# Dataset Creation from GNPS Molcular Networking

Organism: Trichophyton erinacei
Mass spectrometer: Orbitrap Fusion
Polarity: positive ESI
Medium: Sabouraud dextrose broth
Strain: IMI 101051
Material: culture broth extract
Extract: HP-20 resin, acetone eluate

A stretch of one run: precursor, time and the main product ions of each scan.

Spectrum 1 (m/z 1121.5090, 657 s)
1104.629 Th, 24.5
1103.431 Th, 100.0
1093.468 Th, 38.9
1022.507 Th, 6.5
1008.432 Th, 13.5
991.434 Th, 6.4
990.395 Th, 6.0
862.481 Th, 5.6
852.514 Th, 5.9
820.515 Th, 10.9
809.604 Th, 7.1
793.353 Th, 7.4
791.463 Th, 5.3
763.393 Th, 11.5
724.393 Th, 6.8
710.187 Th, 5.5
707.275 Th, 5.2
682.292 Th, 5.1
679.339 Th, 6.4
653.438 Th, 24.8
599.183 Th, 7.1
566.292 Th, 5.5

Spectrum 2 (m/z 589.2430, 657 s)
572.202 Th, 5.8
571.336 Th, 8.4
570.140 Th, 5.0
562.357 Th, 11.4
561.310 Th, 22.8
553.200 Th, 6.1
546.325 Th, 5.5
533.281 Th, 25.4
532.225 Th, 100.0
531.332 Th, 30.3
530.199 Th, 11.8
504.121 Th, 12.9
485.309 Th, 6.0
473.153 Th, 6.6
430.942 Th, 4.9
420.141 Th, 21.7
419.161 Th, 51.7
392.242 Th, 7.3
391.266 Th, 7.6
390.252 Th, 8.8
307.216 Th, 5.5
306.039 Th, 18.9

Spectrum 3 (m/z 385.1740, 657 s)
368.134 Th, 14.7
367.195 Th, 8.0
366.124 Th, 2.7
340.127 Th, 7.5
339.269 Th, 2.5
271.086 Th, 7.4
266.777 Th, 4.5
266.051 Th, 100.0
238.182 Th, 2.9
217.154 Th, 28.4

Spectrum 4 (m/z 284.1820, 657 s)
267.127 Th, 2.2
256.156 Th, 10.5
255.207 Th, 2.1
239.955 Th, 7.3
239.176 Th, 100.0
209.140 Th, 2.3
171.063 Th, 41.6
143.170 Th, 3.3

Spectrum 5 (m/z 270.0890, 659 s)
252.118 Th, 6.0
242.131 Th, 16.4
241.194 Th, 2.0
229.009 Th, 3.0
228.091 Th, 20.0
226.032 Th, 3.5
225.103 Th, 13.4
224.114 Th, 100.0
223.210 Th, 2.4
206.100 Th, 5.0
196.086 Th, 7.1
182.163 Th, 2.2
180.045 Th, 2.4
179.012 Th, 2.0
122.029 Th, 4.1
121.050 Th, 2.6
120.057 Th, 2.3
91.050 Th, 28.8

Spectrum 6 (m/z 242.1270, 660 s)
225.174 Th, 4.8
224.140 Th, 35.1
214.111 Th, 3.1
212.092 Th, 11.0
210.096 Th, 3.6
206.143 Th, 14.3
197.087 Th, 7.3
196.101 Th, 40.7
195.137 Th, 5.9
194.160 Th, 100.0
184.093 Th, 5.5
183.068 Th, 18.6
182.109 Th, 46.6
181.162 Th, 9.3
180.099 Th, 16.1
179.164 Th, 4.4
170.142 Th, 8.1
169.071 Th, 5.3
168.076 Th, 48.4
165.027 Th, 4.4
91.082 Th, 29.9
80.116 Th, 3.7

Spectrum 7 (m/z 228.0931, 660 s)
201.062 Th, 4.6
200.091 Th, 51.3
183.067 Th, 12.7
182.121 Th, 100.0
180.150 Th, 4.8
149.030 Th, 5.0
131.062 Th, 19.4
108.090 Th, 3.0
103.027 Th, 4.4
80.017 Th, 20.5

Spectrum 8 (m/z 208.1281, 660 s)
191.139 Th, 3.8
190.122 Th, 100.0
181.137 Th, 3.1
180.117 Th, 28.5
164.092 Th, 8.1
162.021 Th, 5.8
150.101 Th, 21.9
108.049 Th, 4.1

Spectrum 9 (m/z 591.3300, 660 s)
573.267 Th, 38.0
572.166 Th, 22.2
563.264 Th, 9.2
548.241 Th, 15.7
547.240 Th, 100.0
504.279 Th, 8.7
503.263 Th, 75.3
485.256 Th, 17.4
459.214 Th, 30.3
441.190 Th, 24.8
415.207 Th, 11.9
397.287 Th, 24.0
371.206 Th, 18.9
353.174 Th, 45.1
327.188 Th, 14.1
311.183 Th, 9.0
309.147 Th, 46.7
283.154 Th, 11.0
267.181 Th, 8.9
265.104 Th, 46.7
221.109 Th, 32.1
177.123 Th, 55.9

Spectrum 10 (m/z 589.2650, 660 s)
573.232 Th, 28.0
572.203 Th, 82.5
571.199 Th, 100.0
570.235 Th, 62.5
562.190 Th, 24.6
561.202 Th, 40.3
560.185 Th, 16.5
553.229 Th, 47.3
552.301 Th, 28.5
545.973 Th, 17.0
544.312 Th, 26.5
542.182 Th, 25.7
525.792 Th, 13.5
519.215 Th, 13.3
492.297 Th, 19.2
478.374 Th, 14.7
475.257 Th, 20.7
474.068 Th, 15.2
445.138 Th, 21.7
416.213 Th, 17.9
376.174 Th, 15.3
358.309 Th, 14.2

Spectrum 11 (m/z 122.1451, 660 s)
106.101 Th, 19.1
105.037 Th, 19.7
95.066 Th, 12.7
93.979 Th, 100.0
79.901 Th, 7.6
79.011 Th, 6.7
70.977 Th, 2.9

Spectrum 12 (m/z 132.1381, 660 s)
117.124 Th, 38.3
115.010 Th, 100.0
114.137 Th, 7.4
113.051 Th, 4.3
105.056 Th, 53.6
91.031 Th, 13.2
88.035 Th, 8.7
70.010 Th, 5.5

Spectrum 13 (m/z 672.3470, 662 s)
655.316 Th, 25.5
654.321 Th, 100.0
645.257 Th, 16.4
644.347 Th, 69.0
628.326 Th, 2.9
627.300 Th, 8.4
615.333 Th, 3.8
602.293 Th, 5.8
601.310 Th, 16.5
573.276 Th, 5.4
560.185 Th, 6.6
559.270 Th, 25.1
541.219 Th, 4.0
531.294 Th, 2.6
525.269 Th, 4.1
514.226 Th, 5.6
502.300 Th, 11.7
488.232 Th, 8.5
474.175 Th, 3.0
457.288 Th, 6.1
431.163 Th, 12.3
318.054 Th, 6.4

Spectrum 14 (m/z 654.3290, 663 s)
637.428 Th, 58.3
636.332 Th, 96.7
627.236 Th, 20.1
626.334 Th, 66.4
625.213 Th, 25.5
583.462 Th, 19.8
542.168 Th, 9.9
541.354 Th, 43.2
535.244 Th, 19.8
524.161 Th, 29.0
507.245 Th, 48.1
506.167 Th, 54.4
496.265 Th, 38.4
488.429 Th, 9.2
468.131 Th, 20.6
467.194 Th, 100.0
450.186 Th, 12.4
449.288 Th, 55.7
439.256 Th, 10.8
396.052 Th, 42.1
376.997 Th, 26.9
368.310 Th, 11.7

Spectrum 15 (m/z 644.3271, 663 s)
628.353 Th, 23.2
627.304 Th, 100.0
626.310 Th, 11.1
602.205 Th, 7.7
601.206 Th, 23.4
600.401 Th, 6.0
599.399 Th, 15.4
571.288 Th, 15.3
570.309 Th, 72.7
560.310 Th, 20.4
559.286 Th, 33.5
542.255 Th, 12.5
541.177 Th, 8.7
531.237 Th, 11.8
515.389 Th, 8.1
514.192 Th, 27.1
458.045 Th, 9.6
457.234 Th, 24.0
429.251 Th, 17.5
344.211 Th, 9.7
335.228 Th, 12.0
310.169 Th, 6.0

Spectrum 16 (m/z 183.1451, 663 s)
156.141 Th, 6.6
155.109 Th, 96.3
139.120 Th, 5.4
138.145 Th, 100.0
127.061 Th, 17.0
86.102 Th, 3.5

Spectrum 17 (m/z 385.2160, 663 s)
369.000 Th, 2.8
368.107 Th, 15.8
340.123 Th, 8.9
271.066 Th, 7.7
266.975 Th, 11.3
266.097 Th, 100.0
265.116 Th, 2.6
238.082 Th, 3.3
217.172 Th, 30.9

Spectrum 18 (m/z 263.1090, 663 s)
260.223 Th, 3.0
249.278 Th, 4.9
247.847 Th, 2.9
245.057 Th, 39.4
236.095 Th, 3.5
235.284 Th, 6.6
234.144 Th, 2.3
233.076 Th, 7.8
220.003 Th, 5.1
217.103 Th, 100.0
166.081 Th, 84.9
129.923 Th, 3.1
120.995 Th, 4.5
120.132 Th, 11.1
116.110 Th, 22.8

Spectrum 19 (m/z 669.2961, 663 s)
653.166 Th, 31.7
652.283 Th, 100.0
651.301 Th, 84.1
635.159 Th, 26.4
634.234 Th, 33.1
633.240 Th, 48.8
613.308 Th, 8.3
612.294 Th, 34.2
596.185 Th, 21.7
595.278 Th, 20.6
594.340 Th, 41.8
578.306 Th, 12.5
566.168 Th, 6.7
552.156 Th, 11.3
539.307 Th, 9.4
500.198 Th, 16.5
499.167 Th, 35.0
483.219 Th, 9.6
482.224 Th, 12.2
465.166 Th, 13.8
426.212 Th, 35.6
386.223 Th, 9.8

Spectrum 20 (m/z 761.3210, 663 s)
744.185 Th, 2.7
743.325 Th, 10.2
733.457 Th, 33.8
687.237 Th, 3.1
679.691 Th, 3.4
648.162 Th, 6.6
592.407 Th, 4.0
551.173 Th, 26.4
546.135 Th, 4.6
533.276 Th, 2.9
494.201 Th, 9.5
382.227 Th, 4.9
381.256 Th, 100.0
354.914 Th, 3.3
354.233 Th, 6.8
353.179 Th, 84.9
268.149 Th, 3.6

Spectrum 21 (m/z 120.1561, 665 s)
103.047 Th, 55.9
94.017 Th, 7.5
93.090 Th, 100.0
91.060 Th, 6.7
73.995 Th, 2.1

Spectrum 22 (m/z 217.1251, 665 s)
199.118 Th, 3.6
190.169 Th, 2.5
189.115 Th, 23.6
173.121 Th, 5.8
172.104 Th, 100.0
120.123 Th, 37.4
69.994 Th, 56.0

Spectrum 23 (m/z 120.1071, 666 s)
103.079 Th, 68.4
94.076 Th, 7.9
93.098 Th, 100.0

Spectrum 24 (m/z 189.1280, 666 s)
172.061 Th, 8.8
161.127 Th, 13.2
148.044 Th, 5.2
145.053 Th, 6.3
144.051 Th, 100.0
121.084 Th, 2.3
120.087 Th, 45.5
91.085 Th, 2.7

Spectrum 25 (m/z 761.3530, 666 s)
743.201 Th, 5.6
734.368 Th, 2.8
733.331 Th, 15.9
648.258 Th, 6.4
552.166 Th, 4.0
551.174 Th, 11.0
495.248 Th, 4.3
494.122 Th, 3.8
382.108 Th, 9.9
381.189 Th, 100.0
354.277 Th, 7.7
353.291 Th, 47.0
268.073 Th, 4.0

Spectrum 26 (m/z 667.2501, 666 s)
659.136 Th, 10.3
657.749 Th, 15.3
653.801 Th, 10.7
650.277 Th, 70.2
649.235 Th, 100.0
640.342 Th, 36.4
639.098 Th, 17.3
637.220 Th, 10.4
631.667 Th, 13.2
623.241 Th, 20.4
620.544 Th, 13.6
610.356 Th, 10.8
601.275 Th, 15.7
596.138 Th, 13.0
593.182 Th, 11.2
592.191 Th, 13.2
570.000 Th, 12.6
554.242 Th, 10.9
552.490 Th, 10.9
521.188 Th, 11.6
500.187 Th, 18.5
414.939 Th, 11.7

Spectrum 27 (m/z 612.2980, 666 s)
596.409 Th, 9.3
595.327 Th, 100.0
594.282 Th, 70.1
583.318 Th, 26.5
578.137 Th, 14.6
577.393 Th, 21.4
569.329 Th, 8.4
560.128 Th, 10.6
555.198 Th, 24.5
517.222 Th, 10.6
503.097 Th, 11.8
497.237 Th, 8.3
456.091 Th, 10.1
443.389 Th, 27.1
442.076 Th, 26.7
399.372 Th, 9.6
369.116 Th, 43.9
329.164 Th, 12.8
302.085 Th, 8.6
286.249 Th, 14.9
284.066 Th, 11.0
215.085 Th, 11.7

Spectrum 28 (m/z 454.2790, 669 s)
436.232 Th, 7.3
427.288 Th, 13.2
426.281 Th, 100.0
409.266 Th, 6.6
342.161 Th, 3.6
341.197 Th, 21.3
313.143 Th, 2.1

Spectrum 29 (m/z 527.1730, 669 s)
518.511 Th, 2.1
510.185 Th, 2.1
509.246 Th, 10.3
508.033 Th, 3.9
500.228 Th, 10.1
499.186 Th, 6.6
498.092 Th, 4.3
471.207 Th, 21.8
470.219 Th, 100.0
452.202 Th, 4.0
415.151 Th, 7.5
399.169 Th, 33.8
371.146 Th, 14.5
370.137 Th, 2.6
358.225 Th, 13.1
341.039 Th, 2.9
276.144 Th, 5.6
211.249 Th, 4.0
195.055 Th, 4.4

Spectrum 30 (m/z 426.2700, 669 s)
410.203 Th, 8.3
409.195 Th, 100.0
408.408 Th, 6.1
381.858 Th, 3.7
381.210 Th, 11.4
353.271 Th, 5.2
352.211 Th, 70.8
342.347 Th, 2.1
341.213 Th, 39.8
313.129 Th, 12.0
240.015 Th, 3.7
239.219 Th, 15.5
228.048 Th, 2.9
211.185 Th, 9.5
188.150 Th, 4.8

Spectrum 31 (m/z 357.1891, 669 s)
339.215 Th, 2.2
312.191 Th, 28.0
311.187 Th, 100.0
244.179 Th, 8.5
211.130 Th, 2.4
210.187 Th, 21.9
199.054 Th, 3.6
198.138 Th, 28.8
171.087 Th, 6.7
164.099 Th, 6.8
143.044 Th, 2.5

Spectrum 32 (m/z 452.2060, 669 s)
435.165 Th, 3.4
434.180 Th, 13.5
433.218 Th, 6.0
425.139 Th, 7.1
424.202 Th, 36.3
423.197 Th, 2.8
408.338 Th, 3.3
407.142 Th, 2.0
406.151 Th, 3.3
377.185 Th, 7.9
349.165 Th, 4.5
285.052 Th, 10.1
284.110 Th, 100.0
272.199 Th, 3.6
266.136 Th, 5.5

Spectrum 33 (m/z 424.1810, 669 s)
408.110 Th, 4.0
407.182 Th, 23.9
406.139 Th, 100.0
405.158 Th, 6.1
397.194 Th, 6.6
396.237 Th, 3.7
395.113 Th, 4.2
380.298 Th, 3.9
378.192 Th, 4.5
339.984 Th, 3.3
339.056 Th, 5.7
312.044 Th, 15.6
309.991 Th, 11.4
267.122 Th, 6.8
266.126 Th, 56.3
257.156 Th, 9.6
256.116 Th, 43.3
239.252 Th, 5.5
238.183 Th, 35.0
183.096 Th, 21.2
169.119 Th, 5.8
159.011 Th, 29.1

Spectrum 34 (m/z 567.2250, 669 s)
558.950 Th, 19.0
551.916 Th, 10.0
550.209 Th, 65.1
549.220 Th, 100.0
548.200 Th, 45.6
540.166 Th, 18.1
539.195 Th, 44.0
538.121 Th, 25.0
531.263 Th, 13.6
522.192 Th, 18.9
521.101 Th, 12.0
520.213 Th, 19.9
502.106 Th, 11.5
493.157 Th, 11.7
492.246 Th, 14.2
464.214 Th, 14.4
454.176 Th, 18.3
453.030 Th, 11.5
452.149 Th, 16.6
409.083 Th, 10.0
408.197 Th, 11.6
349.798 Th, 10.4

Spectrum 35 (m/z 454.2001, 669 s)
438.286 Th, 2.4
437.209 Th, 28.7
436.229 Th, 100.0
435.152 Th, 3.7
427.124 Th, 4.3
426.196 Th, 18.9
425.230 Th, 4.4
419.052 Th, 2.3
409.080 Th, 2.5
408.214 Th, 7.1
407.097 Th, 5.3
379.238 Th, 9.0
351.235 Th, 5.6
341.046 Th, 4.0
340.298 Th, 4.6
338.713 Th, 2.7
285.173 Th, 4.7
284.116 Th, 11.9

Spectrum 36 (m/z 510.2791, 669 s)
500.115 Th, 4.8
493.313 Th, 19.6
492.225 Th, 100.0
491.060 Th, 4.5
483.241 Th, 7.8
482.263 Th, 59.8
481.237 Th, 34.3
479.290 Th, 3.7
478.114 Th, 3.8
435.217 Th, 21.0
414.168 Th, 3.6
407.199 Th, 11.7
398.291 Th, 5.8
397.246 Th, 11.5
396.137 Th, 13.9
395.137 Th, 3.3
367.082 Th, 4.1
351.153 Th, 4.0
350.106 Th, 5.2
284.109 Th, 17.8
256.123 Th, 8.0
227.051 Th, 12.1

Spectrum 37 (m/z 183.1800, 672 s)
156.072 Th, 8.8
155.162 Th, 96.8
139.136 Th, 5.5
138.150 Th, 100.0
127.133 Th, 15.5
86.032 Th, 2.6
69.997 Th, 4.9

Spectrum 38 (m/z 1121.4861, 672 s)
1104.398 Th, 97.4
1103.425 Th, 100.0
1094.465 Th, 52.7
1093.512 Th, 60.0
1009.310 Th, 11.7
1008.352 Th, 15.7
994.552 Th, 24.0
990.089 Th, 9.2
951.355 Th, 11.7
922.249 Th, 13.2
906.375 Th, 16.9
853.294 Th, 10.0
852.280 Th, 24.9
838.320 Th, 17.6
824.375 Th, 19.9
821.371 Th, 9.1
781.402 Th, 10.6
763.301 Th, 11.8
665.148 Th, 10.3
653.173 Th, 17.2
625.358 Th, 11.9
438.249 Th, 12.0

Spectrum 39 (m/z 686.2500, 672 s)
669.202 Th, 83.2
668.174 Th, 100.0
667.228 Th, 52.1
659.226 Th, 19.5
658.291 Th, 20.7
654.514 Th, 14.3
650.112 Th, 16.2
649.282 Th, 29.8
626.352 Th, 14.9
621.330 Th, 12.7
619.168 Th, 9.7
614.547 Th, 12.5
592.557 Th, 9.5
590.148 Th, 9.8
587.265 Th, 13.7
573.254 Th, 15.1
572.343 Th, 19.0
556.150 Th, 9.9
554.355 Th, 14.6
539.174 Th, 10.1
477.186 Th, 10.8
459.145 Th, 9.9

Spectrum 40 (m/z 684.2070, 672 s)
667.195 Th, 29.6
666.282 Th, 100.0
665.346 Th, 25.0
657.345 Th, 26.4
656.225 Th, 25.5
655.263 Th, 9.8
648.251 Th, 43.1
641.336 Th, 14.4
640.300 Th, 15.6
639.242 Th, 11.8
631.966 Th, 7.1
618.209 Th, 9.7
613.208 Th, 15.0
609.438 Th, 14.4
598.544 Th, 9.0
593.343 Th, 9.4
588.245 Th, 7.8
585.246 Th, 8.6
571.339 Th, 12.9
569.227 Th, 7.1
558.172 Th, 8.4
431.193 Th, 9.7

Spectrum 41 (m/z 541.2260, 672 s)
524.252 Th, 32.1
523.277 Th, 100.0
522.270 Th, 41.0
513.202 Th, 62.9
512.257 Th, 22.1
505.232 Th, 31.9
504.102 Th, 9.8
497.300 Th, 7.7
496.168 Th, 12.1
494.307 Th, 7.6
493.226 Th, 11.2
478.145 Th, 7.4
443.117 Th, 10.5
429.065 Th, 8.9
410.337 Th, 22.8
393.087 Th, 7.6
381.328 Th, 7.8
374.225 Th, 8.7
368.889 Th, 10.6
343.163 Th, 9.0
339.053 Th, 8.3
287.231 Th, 14.0

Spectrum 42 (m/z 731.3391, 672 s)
722.217 Th, 24.8
716.749 Th, 13.1
714.263 Th, 48.2
713.385 Th, 100.0
712.398 Th, 97.8
704.353 Th, 39.4
702.222 Th, 33.2
695.318 Th, 24.7
694.471 Th, 46.1
688.227 Th, 25.8
684.960 Th, 14.4
682.658 Th, 15.5
674.316 Th, 22.0
670.368 Th, 13.1
665.355 Th, 21.6
664.268 Th, 19.5
633.116 Th, 31.9
610.288 Th, 12.7
602.460 Th, 16.8
555.170 Th, 13.7
514.064 Th, 13.6
472.039 Th, 12.0

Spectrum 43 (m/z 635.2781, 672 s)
618.234 Th, 22.5
617.315 Th, 38.6
616.225 Th, 21.9
608.215 Th, 10.3
607.235 Th, 29.4
606.125 Th, 26.9
592.223 Th, 29.5
590.213 Th, 7.8
577.174 Th, 25.6
564.350 Th, 100.0
563.111 Th, 7.8
521.973 Th, 30.6
507.219 Th, 23.1
504.209 Th, 25.2
495.125 Th, 7.9
486.178 Th, 12.0
465.101 Th, 14.2
447.145 Th, 31.6
420.008 Th, 7.7
413.351 Th, 11.8
325.131 Th, 10.3
300.125 Th, 24.2

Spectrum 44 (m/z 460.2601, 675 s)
444.216 Th, 29.7
443.201 Th, 100.0
442.315 Th, 18.5
416.258 Th, 3.9
415.240 Th, 13.6
387.199 Th, 9.8
386.179 Th, 65.4
376.043 Th, 3.4
375.163 Th, 38.1
358.201 Th, 2.1
348.330 Th, 3.5
347.209 Th, 11.7
342.242 Th, 2.2
296.228 Th, 2.7
274.087 Th, 6.6
273.192 Th, 19.1
245.216 Th, 5.3
239.145 Th, 4.9
188.113 Th, 4.8

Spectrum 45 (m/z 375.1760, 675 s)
357.243 Th, 2.1
348.265 Th, 3.6
347.208 Th, 100.0
330.167 Th, 14.0
317.928 Th, 2.1
300.143 Th, 3.5
262.957 Th, 3.3
262.200 Th, 17.7
204.954 Th, 2.6
119.914 Th, 3.2

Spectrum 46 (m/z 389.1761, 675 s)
371.114 Th, 2.2
362.106 Th, 18.5
361.177 Th, 100.0
360.324 Th, 3.1
332.103 Th, 2.7
319.081 Th, 9.5
318.164 Th, 41.0
276.154 Th, 3.2
171.054 Th, 2.9

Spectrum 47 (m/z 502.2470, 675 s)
486.148 Th, 9.1
485.166 Th, 49.4
484.213 Th, 74.5
483.320 Th, 65.4
475.216 Th, 28.1
474.244 Th, 100.0
473.274 Th, 48.1
467.178 Th, 9.7
465.161 Th, 9.6
460.247 Th, 9.7
459.182 Th, 57.2
457.215 Th, 21.3
456.129 Th, 16.8
455.106 Th, 10.5
453.954 Th, 8.9
445.154 Th, 14.0
444.206 Th, 42.2
431.208 Th, 28.1
417.217 Th, 32.3
389.136 Th, 15.9
318.124 Th, 11.3
279.111 Th, 11.1

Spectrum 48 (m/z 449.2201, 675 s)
432.286 Th, 4.0
431.214 Th, 18.6
403.147 Th, 14.1
346.185 Th, 2.0
337.148 Th, 3.1
336.224 Th, 25.9
319.118 Th, 21.8
318.115 Th, 100.0
290.181 Th, 4.8
280.148 Th, 15.0
279.127 Th, 72.7
233.228 Th, 2.5
171.061 Th, 27.7
143.124 Th, 6.0

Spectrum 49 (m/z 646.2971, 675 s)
629.210 Th, 32.9
628.189 Th, 21.6
619.221 Th, 11.2
618.258 Th, 10.4
617.311 Th, 3.5
611.162 Th, 7.7
610.223 Th, 5.5
603.256 Th, 2.9
602.079 Th, 5.8
598.247 Th, 3.1
557.286 Th, 2.8
549.231 Th, 4.6
534.130 Th, 5.3
533.443 Th, 5.1
532.175 Th, 7.5
531.241 Th, 100.0
515.027 Th, 5.8
475.209 Th, 4.2
474.108 Th, 66.1
464.177 Th, 3.3
446.161 Th, 21.2
361.122 Th, 2.9

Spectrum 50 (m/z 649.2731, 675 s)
639.321 Th, 8.9
631.182 Th, 49.3
630.307 Th, 100.0
621.314 Th, 22.0
620.244 Th, 25.6
613.118 Th, 23.2
612.214 Th, 19.6
610.771 Th, 8.8
605.573 Th, 12.0
603.520 Th, 9.9
594.307 Th, 9.8
583.308 Th, 19.3
573.145 Th, 25.5
533.122 Th, 30.8
532.116 Th, 9.1
479.130 Th, 10.6
475.992 Th, 9.0
475.388 Th, 12.9
451.274 Th, 13.5
442.326 Th, 12.0
399.305 Th, 14.6
290.046 Th, 10.9

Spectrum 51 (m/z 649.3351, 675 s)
640.896 Th, 21.8
639.998 Th, 10.5
632.158 Th, 91.5
631.307 Th, 89.4
625.219 Th, 18.6
621.241 Th, 36.9
617.426 Th, 12.3
614.237 Th, 55.3
613.331 Th, 100.0
606.172 Th, 10.9
605.423 Th, 24.7
604.499 Th, 17.0
601.157 Th, 11.3
590.049 Th, 11.6
584.209 Th, 17.2
583.278 Th, 49.6
575.247 Th, 16.5
574.238 Th, 12.2
553.237 Th, 13.0
537.205 Th, 13.5
506.948 Th, 11.5
488.074 Th, 13.4

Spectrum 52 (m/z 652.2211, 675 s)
635.367 Th, 22.5
634.210 Th, 86.0
633.230 Th, 100.0
630.975 Th, 20.3
624.491 Th, 12.0
623.139 Th, 19.2
616.255 Th, 24.5
615.389 Th, 50.2
609.426 Th, 11.5
607.915 Th, 15.3
585.163 Th, 16.5
580.219 Th, 12.3
549.205 Th, 15.8
546.672 Th, 14.0
539.181 Th, 10.8
537.023 Th, 11.0
536.190 Th, 13.6
494.227 Th, 10.0
479.442 Th, 10.2
468.199 Th, 12.3
466.022 Th, 10.4
335.165 Th, 11.9

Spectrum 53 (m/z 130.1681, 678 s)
117.100 Th, 48.1
84.213 Th, 100.0

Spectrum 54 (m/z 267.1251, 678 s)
249.118 Th, 50.6
240.187 Th, 4.2
239.127 Th, 100.0
223.156 Th, 72.6
221.176 Th, 11.6
211.101 Th, 10.9
207.201 Th, 5.1
195.188 Th, 2.0
170.894 Th, 2.8
170.051 Th, 40.6
169.072 Th, 4.6

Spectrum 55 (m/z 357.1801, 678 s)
339.191 Th, 2.5
312.165 Th, 37.8
311.147 Th, 100.0
244.113 Th, 9.7
211.115 Th, 6.0
210.148 Th, 52.7
199.149 Th, 10.2
198.154 Th, 47.7
175.121 Th, 10.8
171.084 Th, 17.0
165.095 Th, 2.1
164.151 Th, 11.6
143.079 Th, 3.9
130.063 Th, 3.0

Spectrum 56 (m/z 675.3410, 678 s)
657.136 Th, 76.5
656.301 Th, 100.0
646.358 Th, 21.1
631.227 Th, 96.5
587.280 Th, 70.0
577.154 Th, 21.5
569.288 Th, 33.2
543.213 Th, 32.2
525.204 Th, 42.7
499.197 Th, 27.1
481.081 Th, 57.9
455.216 Th, 22.4
437.202 Th, 34.8
393.198 Th, 48.3
375.166 Th, 38.9
349.121 Th, 33.5
331.166 Th, 33.8
305.091 Th, 38.7
287.177 Th, 31.7
283.343 Th, 24.7
260.961 Th, 30.0
239.126 Th, 20.4

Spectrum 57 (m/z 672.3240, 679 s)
656.842 Th, 14.7
655.146 Th, 86.8
654.275 Th, 100.0
645.290 Th, 12.3
644.310 Th, 17.2
637.164 Th, 44.0
636.323 Th, 60.0
629.305 Th, 24.3
628.171 Th, 26.7
624.169 Th, 13.1
616.226 Th, 13.7
609.271 Th, 12.9
606.283 Th, 29.2
575.173 Th, 28.4
559.218 Th, 16.1
557.066 Th, 25.2
546.075 Th, 12.2
506.119 Th, 13.9
476.214 Th, 13.6
463.204 Th, 12.8
462.278 Th, 12.3
401.127 Th, 12.6

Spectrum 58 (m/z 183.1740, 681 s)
156.114 Th, 7.5
155.188 Th, 99.4
139.165 Th, 6.1
138.129 Th, 100.0
127.166 Th, 15.8
86.078 Th, 3.1
70.042 Th, 5.4

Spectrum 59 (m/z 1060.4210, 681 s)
1042.370 Th, 3.7
945.360 Th, 4.6
837.413 Th, 8.9
836.342 Th, 100.0
721.322 Th, 4.4
666.311 Th, 10.6
456.189 Th, 21.5
399.184 Th, 13.2

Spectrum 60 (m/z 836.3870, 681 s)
818.471 Th, 5.9
739.318 Th, 8.3
723.294 Th, 10.8
722.365 Th, 10.1
721.257 Th, 31.9
703.222 Th, 3.8
685.224 Th, 6.2
667.182 Th, 18.3
666.257 Th, 56.5
579.276 Th, 6.0
552.336 Th, 5.8
551.362 Th, 9.3
523.280 Th, 5.1
457.210 Th, 6.3
456.170 Th, 46.0
438.300 Th, 11.6
400.235 Th, 15.1
399.228 Th, 100.0
381.081 Th, 6.5
353.169 Th, 4.7
341.136 Th, 12.8
286.175 Th, 18.7
